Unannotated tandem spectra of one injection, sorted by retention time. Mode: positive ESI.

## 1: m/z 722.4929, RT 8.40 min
strong (>30%): 495.2624 496.2671 551.3262 552.3295 607.3920 608.3932 663.4575
medium (5-30%): 439.1961 440.1978 497.2660 553.3364 609.4001 664.4603 685.4396 686.4457
weak (<5%): 383.1297 549.4838 550.4912

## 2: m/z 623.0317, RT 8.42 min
strong (>30%): 477.9824 540.0031 623.0339
medium (5-30%): 287.9322 289.9289 329.9437 331.9440 351.9509 393.9626 413.9697 415.9682 455.9799 457.9753 475.9891 541.0056 558.0139
weak (<5%): 353.9485 559.0115

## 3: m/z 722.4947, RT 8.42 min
strong (>30%): 495.2628 551.3280 607.3929 608.3965 663.4567
medium (5-30%): 439.1960 440.2062 496.2656 552.3289 553.3419 609.3994 664.4609 665.4584 685.4395
weak (<5%): 383.1375 497.2646 549.4828 550.4949

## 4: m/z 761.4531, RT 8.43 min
strong (>30%): 535.4310
medium (5-30%): 285.2339 325.2219 536.4298 551.2493 761.4520
weak (<5%): 102.0922 184.0516 194.9800 198.9517 307.2129 453.2780 495.2620 537.4286 551.3205 552.2490 578.4417 663.4548

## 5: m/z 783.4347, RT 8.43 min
strong (>30%): 122.0649 124.0560 555.2206 561.4476 783.4319
medium (5-30%): 118.0926 184.0499 495.2607 496.2679 551.3276 552.3272 556.2248 557.2266 562.4557 607.3879 608.3906 663.4540 664.4668

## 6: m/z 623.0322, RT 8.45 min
strong (>30%): 477.9850 540.0040 623.0311
medium (5-30%): 289.9273 290.9159 331.9423 393.9619 413.9721 415.9655 455.9835 457.9781 475.9873 541.0051 558.0139
weak (<5%): 291.9263 351.9500 395.9587 559.0156

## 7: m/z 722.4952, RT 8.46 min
strong (>30%): 495.2612 496.2634 551.3262 552.3317 607.3927 663.4531
medium (5-30%): 439.1962 440.2000 497.2761 549.4865 550.4800 553.3353 608.3896 609.4003 664.4572 685.4362 686.4448
weak (<5%): 665.4511

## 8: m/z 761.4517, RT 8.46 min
strong (>30%): 535.4310
medium (5-30%): 102.0944 325.2245 536.4329 551.2435 551.3237 761.4581
weak (<5%): 184.0506 307.2125 326.2309 463.1498 495.2610 534.2336 537.4388 577.4467 608.3995

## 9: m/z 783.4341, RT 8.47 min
strong (>30%): 122.0659 561.4465 783.4324
medium (5-30%): 118.0913 124.0564 184.0493 325.2210 495.2647 551.3258 552.3308 555.2173 556.2251 562.4506 607.3859 663.4575
weak (<5%): 270.9663 559.4326 608.3910

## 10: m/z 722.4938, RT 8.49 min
strong (>30%): 495.2617 496.2665 551.3274 552.3309 607.3903 608.3946 663.4550
medium (5-30%): 439.1981 440.1971 497.2673 549.4882 609.4000 664.4570 665.4547 685.4364
weak (<5%): 383.1310 553.3396 686.4324

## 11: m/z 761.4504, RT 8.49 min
strong (>30%): 535.4321 536.4344
medium (5-30%): 102.0926 285.2331 325.2254 326.2249 495.2638 537.4338 551.2496 761.4598
weak (<5%): 153.0311 230.9744 235.1462 248.9870 551.3217 578.4409 607.3785 608.3954

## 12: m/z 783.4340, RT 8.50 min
strong (>30%): 122.0646 555.2194 561.4465 783.4346
medium (5-30%): 123.0665 124.0554 184.0520 273.1691 285.2260 495.2635 496.2704 551.3307 552.3286 556.2191 562.4467 607.3900 663.4565
weak (<5%): 439.1964

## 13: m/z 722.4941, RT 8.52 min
strong (>30%): 495.2636 496.2658 551.3278 552.3288 607.3910 608.3961 663.4528
medium (5-30%): 439.1953 549.4843 609.3997 664.4598 685.4359
weak (<5%): 440.1984 497.2603 550.4841 553.3280 665.4576 686.4303

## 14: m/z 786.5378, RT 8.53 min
strong (>30%): 122.0653 124.0559 551.3267 561.4467 562.4511 563.4630 607.3873 783.4338 784.4358
medium (5-30%): 194.9815 439.1917 495.2600 552.3232 555.2209 564.4680 608.3915 663.4587 664.4547

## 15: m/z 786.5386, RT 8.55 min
strong (>30%): 122.0655 124.0561 495.2623 551.3257 561.4470 562.4539 563.4610 607.3926 783.4335 784.4364
medium (5-30%): 325.2224 552.3388 555.2170 556.2267 564.4612 577.2614 608.3972 663.4532

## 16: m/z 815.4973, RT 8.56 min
strong (>30%): 587.4644 589.4777 590.4807 812.4672
medium (5-30%): 311.2508 351.2413 352.2441 353.2571 577.2637 579.2828 588.4678 591.4838 811.4656 813.4787 815.5021
weak (<5%): 335.1692 583.2628 584.2447

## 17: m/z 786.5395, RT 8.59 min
strong (>30%): 122.0650 124.0563 495.2637 551.3255 555.2184 561.4474 562.4526 563.4622 607.3893 783.4344
medium (5-30%): 194.9811 351.2418 496.2659 556.2225 564.4636 608.3969 663.4550 784.4365

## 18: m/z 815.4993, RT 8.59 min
strong (>30%): 589.4802 590.4831
medium (5-30%): 351.2384 353.2544 577.2607 587.4647 588.4653 591.4832 811.4578 812.4696 813.4726 815.4989
weak (<5%): 184.0487 285.2271 311.2407 579.2742 584.2579 631.4896

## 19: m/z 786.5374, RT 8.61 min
strong (>30%): 122.0649 124.0562 495.2613 551.3257 561.4462 562.4519 563.4640 607.3930 783.4349 784.4384
medium (5-30%): 325.2237 496.2643 552.3281 555.2216 564.4642 608.3923 663.4564 664.4567

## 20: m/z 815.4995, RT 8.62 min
strong (>30%): 589.4783 590.4844
medium (5-30%): 351.2387 353.2571 577.2681 579.2769 587.4633 588.4689 591.4798 811.4640 812.4682 813.4803 815.4966
weak (<5%): 230.9731 556.2238 578.2715 580.2932 583.2539

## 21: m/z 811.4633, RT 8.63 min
strong (>30%): 589.4783 809.4496 811.4653
medium (5-30%): 270.9741 311.2425 313.2646 351.2430 555.2177 577.2659 579.2820 581.2312 583.2507 585.4501 587.4638 588.4699 590.4829
weak (<5%): 556.2295 584.2573

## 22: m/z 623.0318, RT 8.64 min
strong (>30%): 477.9843 540.0029 558.0140 623.0322
medium (5-30%): 287.9327 289.9287 331.9420 351.9495 393.9622 413.9694 415.9641 455.9806 457.9783 475.9890 541.0047
weak (<5%): 290.9139 329.9441 478.9886

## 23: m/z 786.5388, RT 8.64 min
strong (>30%): 122.0653 124.0558 495.2636 551.3275 561.4477 563.4611 564.4652 607.3907 783.4327 784.4384
medium (5-30%): 194.9804 351.2398 551.2528 552.3271 555.2196 562.4538 608.3944 663.4576

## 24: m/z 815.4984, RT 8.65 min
strong (>30%): 589.4799 590.4834
medium (5-30%): 351.2401 353.2567 577.2674 579.2813 587.4649 588.4695 591.4847 811.4590 812.4637 813.4726 815.4932
weak (<5%): 248.9894 479.2960 583.2573 631.4907 632.4940

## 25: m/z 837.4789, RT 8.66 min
strong (>30%): 837.4822
medium (5-30%): 581.2384 583.2505 584.2556 835.4686
weak (<5%): 270.9686 299.1796 314.2522 374.9746 582.2361 585.1769 610.4481 611.4598 612.4612 613.4979 615.4924 833.5923

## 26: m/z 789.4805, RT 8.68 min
strong (>30%): 124.0556 561.4471 563.4641 564.4692
medium (5-30%): 194.9808 325.2218 351.2404 439.1980 495.2617 551.3259 552.3264 562.4503 565.4688 607.3947 608.3910 663.4554 787.4712 789.4766

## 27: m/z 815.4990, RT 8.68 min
strong (>30%): 589.4787 590.4824 812.4703
medium (5-30%): 351.2393 353.2593 577.2629 587.4647 588.4581 591.4845 811.4656 813.4755 815.4999
weak (<5%): 184.0489 230.9743 248.9878 555.2062 579.2851 584.2497

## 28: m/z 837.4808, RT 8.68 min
strong (>30%): 837.4807
medium (5-30%): 581.2358 582.2419 583.2544 835.4635
weak (<5%): 122.0630 123.0484 270.9684 299.1783 300.1840 311.2443 584.2566 585.2407 613.4641 615.4873 833.4924

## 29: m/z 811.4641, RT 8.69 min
strong (>30%): 589.4813 809.4490 811.4650
medium (5-30%): 555.2200 581.2302 583.2473 584.2546 587.4612 590.4729
weak (<5%): 184.0484 270.9671 329.0208 351.2366 353.2528 556.2150 557.2245 577.2638 582.2454

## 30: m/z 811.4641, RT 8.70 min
strong (>30%): 809.4495 811.4649
medium (5-30%): 555.2160 556.2177 581.2377 583.2505 589.4785
weak (<5%): 270.9676 273.1643 329.0156 351.2441 582.2336 584.2596 587.4574 590.4769

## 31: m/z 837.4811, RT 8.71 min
strong (>30%): 837.4797
medium (5-30%): 581.2365 583.2508 584.2543 835.4678
weak (<5%): 137.0285 173.0542 237.0958 270.9750 288.9803 301.2019 329.0190 374.9836 479.2549 582.2331 585.2414 783.4355 834.4465

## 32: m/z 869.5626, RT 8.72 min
strong (>30%): 533.2516 592.2651 593.2736 594.2775 811.4531 869.5649
medium (5-30%): 534.2501 555.2178 783.4361 784.4390 809.4507 810.4529 812.4584 813.4656
weak (<5%): 123.0090 535.2603 595.2847 866.4705

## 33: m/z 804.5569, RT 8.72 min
strong (>30%): 184.0504
medium (5-30%): 132.1108 146.9536 185.0494 247.1514 555.2194 576.4652 581.2303 619.4659 620.4658 743.4551 801.4302 802.5356
weak (<5%): 137.0284 164.9641 209.0585 597.4851 618.4574

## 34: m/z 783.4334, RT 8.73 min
strong (>30%): 555.2194 783.4324
medium (5-30%): 556.2252
weak (<5%): 118.0908 122.0626 146.9532 184.0564 198.9518 209.0584 270.9663 273.1617 274.1710 329.0170 453.2792 533.2379 557.2247 565.1223 781.4326

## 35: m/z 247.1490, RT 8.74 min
strong (>30%): 124.0557 148.0600
medium (5-30%): 107.0272 125.0602 165.0892
weak (<5%): 65.9911 83.0222 164.8919

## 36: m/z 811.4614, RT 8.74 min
strong (>30%): 809.4502 811.4631
medium (5-30%): 198.9536 555.2181 556.2200 581.2349 583.2507
weak (<5%): 181.0611 216.9647 270.9734 329.0150 435.1833 509.2302 557.2202 584.2229 584.2531 647.1332 733.3196

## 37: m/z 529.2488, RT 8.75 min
strong (>30%): 198.9527 437.1962
medium (5-30%): 186.9742 193.0615 216.9642 435.1809 436.1790 438.2050 439.1999 455.2088 527.2296 529.2451
weak (<5%): 123.0098 124.9066 142.9196 153.0267 199.9563 527.2741

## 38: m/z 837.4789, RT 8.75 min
strong (>30%): 837.4781
medium (5-30%): 146.9541 173.0544 198.9518 581.2281 583.2516 693.4296 783.4370 835.4680
weak (<5%): 221.0918 270.9792 299.1818 582.2322 754.4639 766.4529

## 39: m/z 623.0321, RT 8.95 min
strong (>30%): 477.9829 540.0031 558.0155 623.0301
medium (5-30%): 287.9257 331.9360 351.9488 393.9664 413.9666 415.9646 455.9818 475.9844 541.0040 559.0130
weak (<5%): 204.9570 245.9168 333.9477 414.9537

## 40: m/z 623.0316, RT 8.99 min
strong (>30%): 477.9813 540.0040 558.0134 623.0319
medium (5-30%): 289.9284 291.9273 331.9412 333.9386 351.9577 353.9455 393.9643 413.9702 415.9638 455.9812 457.9810 475.9886 541.0006 559.0239

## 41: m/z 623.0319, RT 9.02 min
strong (>30%): 540.0035 623.0325
medium (5-30%): 287.9348 289.9302 331.9421 393.9628 413.9710 415.9697 455.9822 475.9867 477.9832 541.0043 558.0136
weak (<5%): 311.9335 351.9495 411.9746 457.9825 559.0192

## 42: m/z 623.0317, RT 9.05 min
strong (>30%): 477.9854 540.0042 558.0148 623.0316
medium (5-30%): 287.9335 289.9293 290.9138 331.9421 351.9494 353.9447 393.9636 413.9690 415.9658 455.9801 457.9767 475.9878 478.9891 541.0059

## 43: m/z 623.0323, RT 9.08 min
strong (>30%): 477.9842 540.0037 558.0142 623.0314
medium (5-30%): 269.9226 287.9339 289.9298 331.9408 351.9499 393.9603 413.9694 415.9663 455.9810 457.9792 475.9886 541.0021
weak (<5%): 125.9604 353.9465

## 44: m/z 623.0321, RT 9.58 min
strong (>30%): 477.9852 540.0031 623.0325
medium (5-30%): 289.9284 329.9451 331.9421 351.9499 393.9620 413.9683 415.9642 455.9833 457.9784 475.9890 478.9825 541.0059 558.0141
weak (<5%): 391.9641 559.0201

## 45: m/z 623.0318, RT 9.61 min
strong (>30%): 477.9842 540.0040 623.0314
medium (5-30%): 290.9146 331.9410 351.9500 373.9527 393.9618 413.9713 415.9647 455.9822 457.9810 475.9893 541.0041 558.0145
weak (<5%): 353.9469 395.9610 493.9994

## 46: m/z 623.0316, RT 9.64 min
strong (>30%): 477.9839 540.0036 558.0148 623.0319
medium (5-30%): 289.9286 331.9411 351.9501 353.9460 393.9630 413.9680 415.9651 455.9827 457.9792 475.9881 541.0082
weak (<5%): 291.9251 478.9842 559.0146

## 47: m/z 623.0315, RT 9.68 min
strong (>30%): 477.9854 540.0042 558.0135 623.0323
medium (5-30%): 289.9301 331.9425 351.9483 373.9534 393.9636 413.9687 415.9655 455.9800 457.9771 475.9892 541.0063
weak (<5%): 269.9214 329.9462 395.9559

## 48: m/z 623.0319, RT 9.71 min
strong (>30%): 477.9838 540.0034 558.0150 623.0322
medium (5-30%): 269.9210 289.9294 331.9408 351.9495 393.9625 413.9693 415.9651 455.9821 457.9781 475.9891 478.9786 541.0041
weak (<5%): 287.9345 353.9451

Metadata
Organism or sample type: Pseudo-nitzschia multistriata
Instrument: impact HD
Run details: material: cells (endometabolome)
Data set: Pseudo-nitzschia multistriata
Tags: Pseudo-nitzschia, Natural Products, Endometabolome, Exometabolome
